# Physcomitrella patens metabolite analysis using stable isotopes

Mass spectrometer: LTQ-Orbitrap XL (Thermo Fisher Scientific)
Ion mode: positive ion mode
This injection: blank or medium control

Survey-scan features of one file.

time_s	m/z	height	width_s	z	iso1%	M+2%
882	430.065	9.4e3	10	1	19	-
882	197.657	3.7e3	39	-	-	-
885	440.166	6.3e3	13	-	-	-
887	112.018	2.4e4	13	-	-	-
887	303.884	1.3e4	13	-	-	-
887	258.983	4.1e3	41	-	-	-
892	120.081	3.1e4	10	-	-	-
892	507.184	9.6e3	10	-	-	-
895	116.524	7.5e3	120	-	-	-
897	131.052	8.5e3	65	-	-	-
897	232.976	7.4e3	70	-	-	-
900	112.018	2.0e4	49	-	-	-
900	212.149	1.4e4	15	-	-	-
900	240.181	1.2e4	15	-	-	-
900	303.884	8.6e3	13	-	-	-
900	111.522	4.9e3	13	-	-	-
900	413.165	3.8e3	18	-	-	-
900	236.184	3.4e3	34	-	-	-
900	181.988	3.4e3	47	-	-	-
903	220.061	8.1e3	10	-	-	-
903	149.956	3.4e3	18	-	-	-
905	209.092	2.8e4	10	-	-	-
905	232.975	7.4e3	8	-	-	-
905	232.986	5.5e3	36	-	-	-
905	190.995	5.0e3	26	-	-	-
905	199.060	4.8e3	23	-	-	-
905	186.952	3.2e3	13	-	-	-
905	176.922	2.7e3	133	-	-	-
908	232.985	4.9e3	18	-	-	-
910	300.108	3.2e4	13	-	-	-
910	345.166	3.0e4	13	1	14	-
910	322.090	1.1e4	13	-	-	-
910	317.134	1.1e4	13	-	-	-
910	331.150	4.5e3	11	-	-	-
910	387.140	3.8e3	13	-	-	-
913	147.047	2.6e4	54	-	-	-
913	192.138	2.7e3	39	-	-	-
918	352.103	6.1e3	24	-	-	-
918	370.113	3.1e3	21	-	-	-
918	221.092	2.8e3	10	-	-	-
